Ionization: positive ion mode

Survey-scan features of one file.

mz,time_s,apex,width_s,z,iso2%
612.166,235,2.8e3,3,1,7
449.105,235,1.2e3,3,1,6
1277.237,235,2.8e2,2,1,73
867.216,236,3.0e3,3,1,16
579.150,236,5.4e2,3,1,-
865.200,236,2.2e2,3,1,-
635.072,236,2.0e2,4,-,-
660.315,237,3.5e2,3,1,9
581.150,242,1.0e3,3,1,8
577.136,242,2.1e2,4,1,-
627.155,242,2.4e3,3,1,9
303.046,242,1.3e3,3,1,-
1155.283,242,7.5e2,3,1,27
465.101,242,6.5e2,4,1,-
683.076,242,6.3e2,3,1,-
381.031,242,2.9e2,3,-,-
304.054,242,2.7e2,4,-,-
382.141,245,3.1e2,3,-,-
354.117,246,2.7e2,3,1,6
172.096,246,2.1e2,3,-,-
164.020,249,2.1e2,3,-,-
489.032,252,2.5e2,5,-,-
699.087,252,2.5e2,5,-,-
237.186,252,1.9e2,4,-,-
596.169,252,7.7e3,5,1,9
433.106,252,3.2e3,4,-,-
1245.249,252,1.7e3,4,1,61
623.120,252,1.0e3,4,2,-
434.116,252,9.8e2,4,1,-
596.727,252,4.4e2,3,-,-
235.629,252,4.2e2,3,-,-
595.748,252,4.2e2,3,-,-
1839.412,252,3.8e2,3,1,88
596.913,252,3.2e2,3,2,-
918.138,252,3.1e2,3,1,24
1243.251,252,2.8e2,4,1,-
235.548,252,2.5e2,4,-,-
287.055,252,2.0e2,4,1,-
597.720,252,2.0e2,3,-,-
1054.186,252,1.9e2,3,-,-
1083.196,253,2.4e2,4,1,62
973.216,253,2.0e2,3,1,61
617.151,253,3.0e2,5,1,-
648.081,253,2.6e2,6,1,-
1099.189,254,4.5e2,3,1,58
565.156,254,3.5e2,2,1,-
449.102,255,2.6e3,2,-,-
450.111,255,7.7e2,3,1,-
546.054,255,3.7e2,3,-,-
692.111,255,2.7e2,2,1,45
587.083,255,2.1e2,3,1,49
1275.270,256,3.3e2,3,1,63
463.121,257,1.1e3,3,1,-
653.129,257,3.5e2,2,1,-
647.161,257,3.1e2,3,-,-
1305.267,257,3.0e2,2,-,-
727.105,257,2.9e2,3,1,52
1307.277,257,2.1e2,2,-,-
625.172,257,6.9e3,3,1,14
443.297,257,2.1e2,3,-,-
741.228,258,2.9e2,3,1,-
611.159,259,3.3e3,3,1,9
287.050,259,1.8e3,3,1,-
667.080,259,7.4e2,3,1,49
544.265,259,5.6e2,3,1,13
381.031,259,4.6e2,4,1,41
1277.242,259,4.3e2,2,-,-
633.143,259,3.7e2,3,1,-
450.110,259,3.7e2,3,-,-
664.075,259,2.4e2,3,-,-
565.153,259,1.9e2,4,-,-
668.083,260,2.0e2,4,-,-
514.253,260,7.7e2,3,1,-
383.141,265,1.2e3,3,1,8
365.116,265,2.2e2,4,-,-
160.044,265,2.1e2,3,-,-
867.218,267,4.2e2,3,1,17
287.053,272,5.2e2,4,1,-
347.166,272,3.4e2,4,1,-
363.141,272,1.9e2,2,-,-
579.138,273,1.0e4,2,-,-
580.171,273,7.6e3,4,1,8
433.092,273,6.1e3,2,-,-
434.115,273,3.0e3,4,1,5
1791.431,273,1.2e3,3,1,80
1213.259,273,9.8e2,4,1,59
1067.200,273,6.5e2,4,1,57
579.872,273,6.3e2,2,-,-
1179.321,273,5.6e2,3,1,22
725.229,273,4.8e2,3,1,10
579.744,273,4.4e2,3,-,-
617.129,273,3.8e2,3,1,17
580.711,273,3.6e2,3,-,-
580.897,273,3.3e2,3,-,-
921.142,273,3.3e2,4,1,62
1211.256,273,2.5e2,4,1,-
581.882,273,2.5e2,4,-,-
434.611,273,2.5e2,3,-,-
433.720,273,2.4e2,3,-,-
581.390,273,2.4e2,3,-,-
